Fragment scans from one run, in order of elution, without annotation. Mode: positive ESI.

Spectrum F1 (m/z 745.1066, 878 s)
- ++++ (> 60 %): 663.386
- +++ (25–60 %): 664.382
- ++ (5–25 %): 607.264 665.477 675.373 608.307
- + (≤ 5 %): 676.337 663.952 609.434 743.465 664.919 553.116 729.375 666.465 677.334 635.241

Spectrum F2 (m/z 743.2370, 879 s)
- ++++ (> 60 %): 663.374
- +++ (25–60 %): 664.357
- ++ (5–25 %): 607.317 608.331
- + (≤ 5 %): 665.387 675.395 609.308 664.898 551.155 654.368 662.702 662.330

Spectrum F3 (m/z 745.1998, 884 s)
- ++++ (> 60 %): 663.401
- +++ (25–60 %): 664.364
- ++ (5–25 %): 607.304 665.311
- + (≤ 5 %): 608.258 663.960 676.343 608.807 609.310 609.124 662.926

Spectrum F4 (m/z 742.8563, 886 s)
- ++++ (> 60 %): 663.386
- +++ (25–60 %): 664.345
- ++ (5–25 %): 607.325 608.333
- + (≤ 5 %): 665.373 551.208 487.099 552.293

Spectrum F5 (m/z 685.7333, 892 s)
- ++++ (> 60 %): 367.084 642.491 343.990
- +++ (25–60 %): 667.410 605.179 571.522 474.239 464.272 557.272 627.459 585.178 308.990 346.834 489.060 572.429
- ++ (5–25 %): 655.429 667.147 601.782 598.244 491.552 601.551 471.991 611.458 637.836
- + (≤ 5 %): 378.136

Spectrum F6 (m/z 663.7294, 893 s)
- ++++ (> 60 %): 607.303
- +++ (25–60 %): 551.149
- ++ (5–25 %): 552.167 608.338 496.118 495.089 494.846 582.193 608.026
- + (≤ 5 %): 553.053 536.209 495.210 380.240 463.053 621.117 549.836 581.085 606.594 647.525 393.084 496.248 608.901 551.687 404.991 497.053 628.521 586.271 356.022

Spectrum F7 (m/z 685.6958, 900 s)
- ++++ (> 60 %): 348.303
- +++ (25–60 %): 576.339 284.866 418.959 667.367 669.147 313.084 668.385 446.115 652.304 618.383 624.241
- ++ (5–25 %): 598.446 603.397 501.241 541.338 629.584 409.053 571.272 667.179 342.833 605.117 604.272 574.209 443.048 617.489 490.991 627.266

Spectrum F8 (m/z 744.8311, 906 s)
- ++++ (> 60 %): 664.424
- +++ (25–60 %): 463.069
- ++ (5–25 %): 665.431 665.268 662.347 663.385 667.448 431.053 667.254 725.585 464.013 666.897 559.240 487.354 487.148 662.855 607.283 609.273 459.178 470.210 681.308 669.490
- + (≤ 5 %): 608.719 607.971 607.085 459.928 713.463 726.678

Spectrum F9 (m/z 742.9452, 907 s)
- ++++ (> 60 %): 663.378
- +++ (25–60 %): 664.336
- ++ (5–25 %): 607.296 608.354
- + (≤ 5 %): 665.272 664.524 665.560 705.670 609.302 485.125 571.178 284.084 725.390 607.897 487.078 664.871 537.428 703.412 710.468 683.647 448.053

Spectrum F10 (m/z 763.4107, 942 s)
- ++++ (> 60 %): 681.396
- +++ (25–60 %): 682.357
- ++ (5–25 %): 683.372 561.286
- + (≤ 5 %): 663.274 547.410 563.245 684.417 680.419 664.443 548.088 685.307 562.360

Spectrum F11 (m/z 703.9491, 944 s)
- ++++ (> 60 %): 569.332 418.991 621.419
- +++ (25–60 %): 570.244 419.988
- ++ (5–25 %): 685.416 263.077 262.866 525.270 622.343 420.892 435.011 350.050 577.116 284.959 540.087 539.336 578.116 258.834 626.272 570.747 578.525 491.116 564.371 571.181 495.230
- + (≤ 5 %): 702.151 404.109

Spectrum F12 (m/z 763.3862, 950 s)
- ++++ (> 60 %): 682.394
- ++ (5–25 %): 683.475 746.485 715.509 393.929 681.149 561.370 761.475 719.584 561.147 684.303 258.897
- + (≤ 5 %): 681.257 281.928 577.397 562.093 608.646 589.521 681.490 339.022 681.616 545.958 544.270 664.365 689.302

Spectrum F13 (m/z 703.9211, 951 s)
- ++++ (> 60 %): 577.257 620.147 470.898 350.053 621.326
- +++ (25–60 %): 570.264 702.350 622.278 669.178 569.239 349.411 623.399 686.618 264.990 563.453 602.428 420.836 261.022 549.178 478.117
- ++ (5–25 %): 364.209 350.990 418.934 484.115 570.024 564.522 502.373 552.209

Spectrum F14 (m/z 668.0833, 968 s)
- ++++ (> 60 %): 587.345 586.364
- ++ (5–25 %): 588.293 589.409
- + (≤ 5 %): 587.948 584.959 531.313 530.338 586.853 399.869

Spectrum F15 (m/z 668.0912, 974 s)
- ++++ (> 60 %): 587.388
- ++ (5–25 %): 583.835 586.322 588.332 586.567 588.872 565.459 581.397
- + (≤ 5 %): 582.397 557.146 636.303 463.022 250.895

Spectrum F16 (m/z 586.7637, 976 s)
- ++++ (> 60 %): 530.231
- +++ (25–60 %): 531.261 474.145 475.105
- ++ (5–25 %): 555.147 476.022 500.428 304.991 569.116
- + (≤ 5 %): 335.053 505.083 318.803 567.146

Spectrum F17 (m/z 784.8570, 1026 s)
- ++++ (> 60 %): 722.448
- +++ (25–60 %): 740.518 722.622
- ++ (5–25 %): 472.069 613.372 501.128 502.163 520.039 513.679 495.408 505.227 643.395 303.834 703.413 598.240 403.962 766.429 767.607 768.432 747.368 739.744 485.835 317.897 706.397 747.524 720.585 754.241 539.367

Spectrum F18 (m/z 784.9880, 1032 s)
- ++++ (> 60 %): 722.349 722.580 765.490
- +++ (25–60 %): 740.932 738.559 660.375 502.114 522.178 598.866 600.433 740.362 437.224 510.935 643.458 505.241 486.240
- ++ (5–25 %): 723.772 501.182 739.897 748.366 511.186 720.587 472.117 767.773 746.475 365.116 703.215 709.688

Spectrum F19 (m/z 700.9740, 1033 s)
- ++++ (> 60 %): 682.625
- +++ (25–60 %): 683.618
- ++ (5–25 %): 664.525 684.629 646.589 665.645
- + (≤ 5 %): 666.600 282.028 647.554 282.193 634.462 635.698 683.170 664.832 682.142 660.397 424.163 283.247 400.175 681.740 561.545 561.325

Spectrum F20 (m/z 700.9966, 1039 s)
- ++++ (> 60 %): 682.607 683.645
- ++ (5–25 %): 684.533 664.524 665.603 646.610
- + (≤ 5 %): 664.746 282.170 364.187 634.603 665.215 647.729 442.146 664.305 424.119 601.492 635.574 628.565 681.428 310.147 648.492

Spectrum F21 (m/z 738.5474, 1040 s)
- ++++ (> 60 %): 558.435
- +++ (25–60 %): 276.107 576.489 559.508 242.991
- ++ (5–25 %): 560.439 259.102 343.303 599.439 481.022 309.775 575.875 395.122 277.106 720.371 720.592 724.523 540.366 722.617 719.335 577.240 561.427
- + (≤ 5 %): 655.221 511.459 422.209 711.914 279.990 710.397

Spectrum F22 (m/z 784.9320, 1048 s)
- ++++ (> 60 %): 511.296 755.870
- +++ (25–60 %): 501.157 479.929 741.272 738.772 718.335 779.365 701.209 512.154 299.053 768.335 765.553
- ++ (5–25 %): 600.493 373.307 527.146 722.521 502.179 756.076 719.427 371.397 365.115 754.807 592.240 305.053 719.656 778.431 768.532

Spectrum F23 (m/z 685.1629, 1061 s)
- ++++ (> 60 %): 666.604
- +++ (25–60 %): 667.607
- ++ (5–25 %): 668.580 648.589
- + (≤ 5 %): 653.616 667.096 649.631 650.524 300.022 405.022 620.592 630.463 620.872 402.115 649.428

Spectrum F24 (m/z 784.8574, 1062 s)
- ++++ (> 60 %): 511.162
- +++ (25–60 %): 719.555 756.405
- ++ (5–25 %): 721.647 695.959 611.459 522.117 480.178 355.334 726.933 512.170 756.996 636.116 434.896
- + (≤ 5 %): 437.111 291.831 647.792

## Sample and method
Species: Fungi
MS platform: amaZon X
Preparation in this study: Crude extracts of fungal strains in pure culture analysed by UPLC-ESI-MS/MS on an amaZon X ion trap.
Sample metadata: method: UPLC-ESI-MS/MS, amaZon X; setting: root endosphere isolate; material: crude extract of pure fungal culture
Data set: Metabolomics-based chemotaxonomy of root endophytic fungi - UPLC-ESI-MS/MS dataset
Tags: Endophytes, Fungi
